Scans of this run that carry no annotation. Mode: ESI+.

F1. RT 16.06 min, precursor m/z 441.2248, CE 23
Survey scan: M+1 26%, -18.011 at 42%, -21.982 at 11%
441.2245 / 100.0,
441.2925 / 7.9

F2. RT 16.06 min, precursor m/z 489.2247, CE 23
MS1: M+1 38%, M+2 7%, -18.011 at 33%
489.2247 / 100.0,
433.2510 / 1.8,
400.9836 / 0.8,
176.8775 / 0.7,
152.8294 / 0.6

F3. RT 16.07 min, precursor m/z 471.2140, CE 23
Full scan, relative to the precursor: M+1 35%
471.2139 / 100.0,
64.9809 / 2.5,
447.7653 / 2.5,
203.8164 / 2.5,
106.8510 / 2.5,
237.1322 / 2.5,
79.8822 / 2.2

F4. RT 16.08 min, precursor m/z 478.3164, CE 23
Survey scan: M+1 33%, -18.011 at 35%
75.9397 / 100.0,
465.8744 / 98.4,
133.1243 / 96.0,
132.9149 / 89.0

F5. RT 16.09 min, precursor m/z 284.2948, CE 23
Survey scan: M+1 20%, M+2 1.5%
284.2946 / 100.0

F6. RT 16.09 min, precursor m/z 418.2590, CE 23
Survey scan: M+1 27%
57.0300 / 100.0,
130.9159 / 99.3,
366.3493 / 92.1,
74.0991 / 88.5,
92.9413 / 84.6

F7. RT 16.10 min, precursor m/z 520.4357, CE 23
242.7447 / 100.0,
400.8068 / 88.2,
198.8209 / 87.4,
193.0816 / 83.4,
97.0869 / 77.7

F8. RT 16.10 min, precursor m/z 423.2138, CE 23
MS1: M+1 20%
423.2141 / 100.0,
89.0597 / 2.1,
133.0857 / 1.7,
370.1450 / 1.1,
94.1255 / 1.0,
80.8957 / 1.0,
89.9649 / 0.9,
100.0540 / 0.9,
92.0087 / 0.9

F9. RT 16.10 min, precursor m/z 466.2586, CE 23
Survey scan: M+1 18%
381.1675 / 100.0,
107.9667 / 83.6,
66.9357 / 81.7,
458.3131 / 74.0,
100.0101 / 72.9,
339.1403 / 70.2,
342.9437 / 70.2,
332.0181 / 68.0

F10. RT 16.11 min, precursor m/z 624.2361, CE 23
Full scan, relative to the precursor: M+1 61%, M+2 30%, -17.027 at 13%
295.1031 / 100.0,
455.4474 / 65.1,
301.3365 / 61.4,
384.7871 / 59.7,
179.9780 / 59.0,
359.8926 / 56.6,
323.3230 / 52.6

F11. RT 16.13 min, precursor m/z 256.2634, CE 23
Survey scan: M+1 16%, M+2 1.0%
256.2633 / 100.0,
256.1858 / 0.9

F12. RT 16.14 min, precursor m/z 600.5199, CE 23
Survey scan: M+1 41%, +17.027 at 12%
107.1078 / 100.0,
312.3055 / 98.7,
348.8759 / 95.4,
74.9048 / 76.7

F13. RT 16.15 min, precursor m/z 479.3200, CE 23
201.1992 / 100.0,
220.1618 / 98.9,
51.0709 / 98.5,
258.7390 / 90.6

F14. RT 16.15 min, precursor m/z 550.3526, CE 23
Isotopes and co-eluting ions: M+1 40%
98.1875 / 100.0,
87.3367 / 91.4,
317.1879 / 87.6,
143.4105 / 85.4,
68.7273 / 85.3,
69.1294 / 85.2,
141.8036 / 80.6,
158.3156 / 80.0,
159.2554 / 75.9,
164.2050 / 71.9

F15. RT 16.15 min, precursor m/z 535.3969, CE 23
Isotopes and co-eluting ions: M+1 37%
535.3963 / 100.0,
299.0616 / 2.0,
415.0382 / 1.6,
148.9523 / 1.1,
109.0791 / 1.0,
281.0544 / 1.0

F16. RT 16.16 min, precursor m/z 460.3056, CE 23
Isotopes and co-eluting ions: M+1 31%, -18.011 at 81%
315.8874 / 100.0,
166.8708 / 85.6,
116.8583 / 75.1,
62.9626 / 72.6,
80.9056 / 70.0

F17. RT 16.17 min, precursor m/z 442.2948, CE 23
442.2995 / 100.0,
50.9741 / 20.7,
107.9457 / 19.9,
319.7067 / 17.9,
63.9469 / 16.5,
233.0591 / 16.1

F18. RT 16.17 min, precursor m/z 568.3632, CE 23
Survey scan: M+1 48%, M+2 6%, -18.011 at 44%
483.2718 / 100.0,
523.7996 / 26.6,
85.0128 / 23.8,
352.1506 / 21.6

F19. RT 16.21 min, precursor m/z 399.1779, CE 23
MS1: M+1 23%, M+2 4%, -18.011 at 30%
399.1775 / 100.0,
134.1173 / 1.0,
116.1068 / 0.8,
381.3548 / 0.6,
380.3518 / 0.5

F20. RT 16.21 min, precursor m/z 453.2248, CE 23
453.2249 / 100.0,
155.1432 / 4.9,
81.0699 / 4.8,
71.0854 / 4.1,
95.0857 / 3.7,
127.1117 / 3.6,
150.8403 / 3.2,
57.0699 / 3.1,
211.2053 / 3.0,
154.9690 / 2.6,
386.7782 / 2.5

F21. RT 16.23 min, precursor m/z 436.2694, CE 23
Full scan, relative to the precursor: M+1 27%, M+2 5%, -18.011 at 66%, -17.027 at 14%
56.9163 / 100.0,
125.0766 / 91.1,
243.1205 / 90.0,
185.8678 / 86.0

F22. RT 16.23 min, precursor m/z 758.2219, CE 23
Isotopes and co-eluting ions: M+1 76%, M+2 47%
299.0616 / 100.0,
429.0886 / 58.0,
503.1075 / 50.1,
355.0699 / 40.2,
281.0510 / 38.2,
415.0372 / 36.1,
359.0285 / 33.2,
341.0183 / 15.4,
239.0951 / 13.8,
149.0452 / 11.8,
221.0846 / 10.4,
167.0556 / 10.4,
295.1040 / 8.1,
225.0432 / 8.0,
758.2256 / 7.3,
430.0893 / 4.3,
313.7418 / 4.1,
116.0057 / 3.9

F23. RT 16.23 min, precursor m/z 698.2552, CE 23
102.1278 / 100.0,
295.1033 / 54.7,
369.1227 / 37.7,
509.4543 / 37.1,
221.0850 / 27.3,
537.4880 / 22.7,
239.0965 / 19.2,
165.1222 / 19.1,
260.2495 / 18.4,
212.2050 / 18.1,
94.1051 / 17.5,
583.8509 / 17.1,
172.8140 / 16.7,
89.9921 / 16.5

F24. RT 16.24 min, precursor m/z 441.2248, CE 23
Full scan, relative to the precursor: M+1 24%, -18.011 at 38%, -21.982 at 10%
441.2245 / 100.0,
441.2977 / 6.3,
441.1910 / 4.8

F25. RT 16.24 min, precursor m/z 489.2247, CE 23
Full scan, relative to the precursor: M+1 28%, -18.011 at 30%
489.2251 / 100.0,
433.2510 / 1.5,
418.9945 / 1.1,
157.8940 / 0.7,
278.0967 / 0.7,
185.1492 / 0.7,
252.1731 / 0.7,
108.0112 / 0.6,
112.9865 / 0.6

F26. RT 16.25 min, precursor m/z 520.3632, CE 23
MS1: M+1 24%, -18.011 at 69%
76.1078 / 100.0,
134.8877 / 92.3,
181.7936 / 89.7,
362.1038 / 84.5,
189.1243 / 84.0,
78.9085 / 82.9,
442.5441 / 82.0,
109.0865 / 81.5,
84.8882 / 78.9

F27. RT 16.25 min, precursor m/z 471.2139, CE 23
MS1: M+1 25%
471.2140 / 100.0,
347.4312 / 3.2,
237.1332 / 3.0,
408.4881 / 3.0,
177.8180 / 2.3,
124.1179 / 2.2,
137.0869 / 2.2

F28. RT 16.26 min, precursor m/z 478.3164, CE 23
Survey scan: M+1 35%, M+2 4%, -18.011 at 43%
397.7197 / 100.0,
95.0435 / 89.0,
137.0690 / 84.8,
111.0728 / 82.5,
172.8793 / 78.7

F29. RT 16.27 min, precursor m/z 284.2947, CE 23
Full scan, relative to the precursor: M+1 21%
284.2945 / 100.0

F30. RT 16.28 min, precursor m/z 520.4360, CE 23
369.6978 / 100.0,
156.4789 / 94.1,
189.3128 / 91.1,
188.7484 / 88.8,
157.1639 / 88.4,
101.3121 / 87.1,
125.4534 / 82.3,
153.4788 / 82.2,
146.1902 / 80.5,
88.6440 / 79.8,
72.3555 / 79.3,
95.8407 / 74.3

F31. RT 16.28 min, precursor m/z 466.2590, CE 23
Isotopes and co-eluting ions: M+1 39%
381.1658 / 100.0,
274.2701 / 87.3,
324.1222 / 82.4,
54.8974 / 73.2,
92.9471 / 72.5,
51.9613 / 66.5

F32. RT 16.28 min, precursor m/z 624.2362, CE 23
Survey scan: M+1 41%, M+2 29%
187.9105 / 100.0,
555.7543 / 88.8,
239.0958 / 88.1,
614.8409 / 83.3,
281.0496 / 75.9,
99.9477 / 73.4,
206.1364 / 73.0,
291.9676 / 72.1,
549.5001 / 71.4,
235.1096 / 70.6,
592.4492 / 69.3,
144.1064 / 69.1

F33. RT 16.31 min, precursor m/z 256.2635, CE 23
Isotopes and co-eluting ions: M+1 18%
256.2632 / 100.0,
256.1861 / 0.8

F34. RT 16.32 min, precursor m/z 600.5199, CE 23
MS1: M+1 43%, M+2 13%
133.0859 / 100.0,
103.3029 / 75.1,
119.8513 / 74.9,
85.5969 / 72.2,
182.3359 / 70.8,
106.1523 / 68.7,
84.6254 / 67.3,
144.6750 / 65.2,
95.3554 / 64.6

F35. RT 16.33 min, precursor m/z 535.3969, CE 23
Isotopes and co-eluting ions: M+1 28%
535.3965 / 100.0,
299.0611 / 1.9,
281.0520 / 1.3,
406.3216 / 1.2,
379.8082 / 1.2,
57.9424 / 1.2,
128.9253 / 1.1,
176.0737 / 1.0

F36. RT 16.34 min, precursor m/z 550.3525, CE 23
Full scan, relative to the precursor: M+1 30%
321.6780 / 100.0,
547.0181 / 94.7,
194.0241 / 94.6,
294.9944 / 91.1,
136.1418 / 90.0,
156.1922 / 88.7

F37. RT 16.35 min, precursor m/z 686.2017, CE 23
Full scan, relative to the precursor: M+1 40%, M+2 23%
431.0865 / 100.0,
429.0888 / 46.2,
430.0905 / 37.9,
355.0690 / 32.4,
357.0671 / 31.8,
361.0255 / 27.0,
359.0285 / 22.8,
356.0709 / 18.2,
686.1999 / 14.2,
360.0280 / 12.6,
343.0154 / 9.6,
239.0953 / 9.4,
221.0843 / 8.8,
241.0918 / 7.4,
491.0530 / 7.4,
225.0437 / 7.0,
389.2791 / 5.7,
73.0468 / 5.5

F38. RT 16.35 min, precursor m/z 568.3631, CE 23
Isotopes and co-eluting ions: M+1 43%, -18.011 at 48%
483.2714 / 100.0,
106.0354 / 29.0,
465.3024 / 27.5,
401.3180 / 25.9,
90.1007 / 25.8,
551.2217 / 25.8,
113.0367 / 24.4,
135.1111 / 22.2

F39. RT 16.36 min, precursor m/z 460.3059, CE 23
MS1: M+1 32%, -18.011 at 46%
406.6925 / 100.0,
460.3053 / 99.5,
167.9942 / 90.9,
98.9448 / 87.8,
439.9072 / 85.3,
158.0461 / 81.8

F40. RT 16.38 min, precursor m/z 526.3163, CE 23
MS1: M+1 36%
441.2251 / 100.0,
107.9669 / 21.7,
327.2012 / 18.2,
162.0023 / 15.7,
501.7511 / 14.9,
177.1121 / 14.3

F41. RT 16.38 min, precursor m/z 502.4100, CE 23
299.0623 / 100.0,
415.0379 / 48.0,
167.0555 / 33.0,
359.0286 / 30.3,
85.1002 / 27.6,
281.0496 / 27.3,
146.0471 / 26.1,
373.0482 / 24.1,
315.7729 / 20.7

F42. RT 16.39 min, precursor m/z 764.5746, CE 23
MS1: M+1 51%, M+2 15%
102.1276 / 100.0,
663.4545 / 30.0,
607.3912 / 14.2,
595.4653 / 5.1,
609.8153 / 4.9,
273.9797 / 4.9,
366.7733 / 4.8,
251.7787 / 4.6,
85.1011 / 4.6

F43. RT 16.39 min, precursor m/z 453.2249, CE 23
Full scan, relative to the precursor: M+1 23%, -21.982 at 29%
453.2245 / 100.0,
155.1434 / 6.4,
81.0698 / 6.2,
95.0855 / 4.0,
183.1741 / 3.3,
85.1010 / 3.3,
57.0698 / 3.0,
173.8362 / 3.0,
143.0649 / 3.0,
50.0421 / 2.8,
210.9014 / 2.8

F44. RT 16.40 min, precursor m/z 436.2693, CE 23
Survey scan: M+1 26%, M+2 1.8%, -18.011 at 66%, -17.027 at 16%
148.9041 / 100.0,
186.4599 / 96.6,
51.6291 / 93.1,
248.5698 / 91.1,
67.7351 / 90.6,
187.3695 / 85.1,
110.3191 / 80.6,
112.7130 / 79.9

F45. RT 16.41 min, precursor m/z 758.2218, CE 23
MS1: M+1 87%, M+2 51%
299.0616 / 100.0,
429.0886 / 63.4,
503.1068 / 57.8,
415.0368 / 44.1,
355.0699 / 38.8,
359.0285 / 34.5,
281.0508 / 33.8,
239.0940 / 17.4,
221.0847 / 15.2,
167.0557 / 11.7,
295.1041 / 10.7,
149.0451 / 8.7,
225.0430 / 8.7,
341.0183 / 8.0,
758.2216 / 5.9,
429.1239 / 5.5,
184.0741 / 4.4,
640.8281 / 4.2

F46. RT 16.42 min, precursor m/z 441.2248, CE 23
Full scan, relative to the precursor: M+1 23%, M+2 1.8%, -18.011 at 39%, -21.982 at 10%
441.2244 / 100.0,
441.2979 / 7.2,
441.1911 / 4.6

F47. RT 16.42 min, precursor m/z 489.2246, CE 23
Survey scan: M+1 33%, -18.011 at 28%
489.2249 / 100.0,
433.2504 / 1.1,
377.1884 / 0.8,
319.1965 / 0.6,
258.2645 / 0.6,
270.9079 / 0.6,
119.0446 / 0.6

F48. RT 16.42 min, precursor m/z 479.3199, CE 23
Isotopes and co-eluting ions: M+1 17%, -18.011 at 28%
285.0541 / 100.0,
268.9977 / 99.3,
307.0145 / 88.4,
261.0548 / 81.1

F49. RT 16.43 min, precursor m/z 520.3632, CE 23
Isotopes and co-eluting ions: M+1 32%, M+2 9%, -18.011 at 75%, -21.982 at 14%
136.9381 / 100.0,
241.0796 / 88.9,
501.0958 / 85.2,
150.9624 / 77.8,
291.9643 / 69.2

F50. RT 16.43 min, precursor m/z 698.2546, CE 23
102.1276 / 100.0,
295.1034 / 35.0,
509.4585 / 31.7,
202.0888 / 26.0,
481.4257 / 23.4,
537.4888 / 21.1,
369.1233 / 19.9,
397.3322 / 19.1,
103.8831 / 16.5,
418.1214 / 15.1,
239.0953 / 14.8,
238.8773 / 13.9,
664.0386 / 13.6,
153.1711 / 13.3

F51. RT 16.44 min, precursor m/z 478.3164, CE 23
56.6997 / 100.0,
119.3108 / 73.9,
83.7388 / 73.7,
375.3127 / 73.0,
52.4500 / 71.6,
220.2860 / 71.5,
73.5306 / 66.3,
470.4707 / 65.9,
75.2818 / 65.0

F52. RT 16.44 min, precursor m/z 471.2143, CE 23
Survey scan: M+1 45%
471.2140 / 100.0,
405.3207 / 3.4,
120.0988 / 2.5,
97.0728 / 2.4,
217.2482 / 2.4,
296.6966 / 2.4,
216.0633 / 2.3,
145.9168 / 2.2

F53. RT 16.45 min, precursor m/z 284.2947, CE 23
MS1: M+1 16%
284.2945 / 100.0

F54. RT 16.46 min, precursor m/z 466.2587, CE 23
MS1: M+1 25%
107.9671 / 100.0,
129.0516 / 87.6,
411.3347 / 73.9,
176.7858 / 71.8,
258.9088 / 68.6,
298.2056 / 68.6

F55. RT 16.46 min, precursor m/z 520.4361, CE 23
296.8010 / 100.0,
140.8581 / 98.8,
156.8046 / 98.7,
61.9844 / 98.2,
63.0638 / 92.5

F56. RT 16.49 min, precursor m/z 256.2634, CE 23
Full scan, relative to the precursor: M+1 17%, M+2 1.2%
256.2632 / 100.0

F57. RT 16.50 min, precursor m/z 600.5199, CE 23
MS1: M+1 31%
352.3032 / 100.0,
492.8322 / 99.6,
563.8752 / 98.0,
563.9297 / 95.2,
344.3179 / 94.5,
172.8506 / 92.9,
587.3824 / 91.7,
88.1064 / 88.2,
343.6777 / 86.5

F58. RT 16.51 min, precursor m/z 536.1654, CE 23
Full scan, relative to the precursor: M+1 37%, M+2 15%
299.0611 / 100.0,
415.0381 / 82.2,
503.1064 / 51.6,
167.9677 / 35.0,
281.0509 / 34.9,
70.9243 / 32.1,
140.1339 / 31.7,
203.9295 / 31.4,
314.3561 / 29.4,
354.7509 / 28.9

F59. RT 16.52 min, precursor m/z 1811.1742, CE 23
569.6354 / 100.0,
505.1319 / 97.6,
578.7968 / 94.8,
171.6310 / 93.2,
567.6225 / 88.5,
175.7225 / 79.3,
205.6007 / 78.8

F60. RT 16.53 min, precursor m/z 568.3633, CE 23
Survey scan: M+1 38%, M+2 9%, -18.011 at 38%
483.2711 / 100.0,
414.9828 / 21.0,
144.0589 / 18.8,
509.5374 / 18.2,
129.9941 / 17.0,
452.3565 / 16.9,
92.9790 / 16.6,
106.9427 / 15.6

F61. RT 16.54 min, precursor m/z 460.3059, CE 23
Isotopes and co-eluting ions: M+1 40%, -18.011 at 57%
151.0689 / 100.0,
294.8460 / 96.3,
460.3055 / 88.4,
123.0644 / 86.0,
65.0226 / 85.2,
179.9626 / 80.7,
357.7555 / 79.1,
128.0658 / 77.6,
57.9233 / 75.5

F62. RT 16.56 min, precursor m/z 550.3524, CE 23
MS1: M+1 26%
307.5610 / 100.0,
66.5998 / 91.1,
154.6749 / 87.1,
246.4450 / 85.3,
107.3634 / 84.8,
356.5280 / 83.2,
80.7904 / 82.1,
127.8720 / 81.2,
77.6918 / 80.8,
196.5719 / 79.8,
171.3571 / 79.3,
74.5553 / 79.2,
357.4907 / 79.2,
71.0158 / 77.5,
248.6191 / 76.9

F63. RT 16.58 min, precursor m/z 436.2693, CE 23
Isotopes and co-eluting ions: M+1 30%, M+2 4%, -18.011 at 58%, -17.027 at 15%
253.0312 / 100.0,
296.7730 / 99.0,
266.8692 / 96.0,
257.3077 / 93.2,
114.8382 / 92.0,
243.7540 / 85.4

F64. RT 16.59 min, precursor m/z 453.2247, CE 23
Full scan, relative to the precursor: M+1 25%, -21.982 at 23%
453.2243 / 100.0,
81.0699 / 6.7,
155.1432 / 5.1,
89.0597 / 4.3,
57.0699 / 3.5,
71.0854 / 3.4,
127.1120 / 3.3,
95.0854 / 3.2,
183.1745 / 2.9,
222.1264 / 2.9,
99.0805 / 2.6,
178.1327 / 2.2,
287.9362 / 2.2

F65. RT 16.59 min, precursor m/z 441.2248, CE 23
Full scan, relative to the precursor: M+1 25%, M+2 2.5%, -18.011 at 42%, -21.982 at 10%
441.2245 / 100.0,
441.2980 / 6.5

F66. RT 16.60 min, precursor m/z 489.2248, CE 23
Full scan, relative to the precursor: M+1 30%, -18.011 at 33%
489.2247 / 100.0,
377.1863 / 1.0,
433.2524 / 0.8,
261.0156 / 0.6,
463.5237 / 0.6

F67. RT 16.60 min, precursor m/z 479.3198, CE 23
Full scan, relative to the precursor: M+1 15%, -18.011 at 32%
121.9511 / 100.0,
353.9960 / 95.6,
211.2401 / 87.5

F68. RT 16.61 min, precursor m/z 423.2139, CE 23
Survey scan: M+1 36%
423.2141 / 100.0,
89.0598 / 2.0,
133.0857 / 1.5,
74.9499 / 0.8,
114.1372 / 0.8,
160.1741 / 0.8

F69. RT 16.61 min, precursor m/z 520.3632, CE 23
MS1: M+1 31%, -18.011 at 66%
202.0656 / 100.0,
492.2706 / 75.8,
349.9626 / 64.5,
517.7928 / 63.9,
78.0164 / 54.7,
400.0288 / 54.2,
143.1001 / 54.1,
179.9216 / 53.9,
355.6833 / 53.8,
373.4041 / 51.6,
123.0474 / 50.2

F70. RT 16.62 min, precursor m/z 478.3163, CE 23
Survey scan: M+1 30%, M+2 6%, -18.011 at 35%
275.0577 / 100.0,
100.1208 / 91.6,
82.0565 / 89.6,
81.7491 / 85.5,
96.2359 / 83.0,
73.7206 / 80.1,
170.4701 / 79.4,
127.7123 / 76.4,
72.4184 / 72.3,
176.3310 / 71.3,
162.7894 / 68.7,
84.2461 / 67.5,
70.1969 / 67.0,
188.5152 / 64.7

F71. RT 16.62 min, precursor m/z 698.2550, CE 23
102.1276 / 100.0,
509.4565 / 46.6,
295.1031 / 44.6,
369.1228 / 25.2,
239.0942 / 22.9,
397.3316 / 19.4,
537.4890 / 18.1,
355.0697 / 18.0,
481.4246 / 17.5,
221.0832 / 17.1,
299.0623 / 16.4,
402.7993 / 14.5,
659.0328 / 13.7

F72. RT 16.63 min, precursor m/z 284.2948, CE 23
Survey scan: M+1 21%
284.2947 / 100.0

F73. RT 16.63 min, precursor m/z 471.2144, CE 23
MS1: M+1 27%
471.2143 / 100.0,
218.0643 / 2.2

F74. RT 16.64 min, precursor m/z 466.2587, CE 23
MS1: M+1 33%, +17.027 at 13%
107.9669 / 100.0,
435.0744 / 68.7,
425.0300 / 65.3,
363.0584 / 62.9

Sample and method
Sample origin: Homo sapiens
Instrument: Thermo Orbitrap Exploris 240
Study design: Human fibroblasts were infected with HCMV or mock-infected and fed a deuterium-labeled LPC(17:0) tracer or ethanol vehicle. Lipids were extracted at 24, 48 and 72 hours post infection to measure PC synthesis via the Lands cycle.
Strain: HFF-hTERT fibroblasts
Time: 48 hours post infection
Material: cultured fibroblast cells
Treatment: HCMV infection (TB40/E-GFP)
Run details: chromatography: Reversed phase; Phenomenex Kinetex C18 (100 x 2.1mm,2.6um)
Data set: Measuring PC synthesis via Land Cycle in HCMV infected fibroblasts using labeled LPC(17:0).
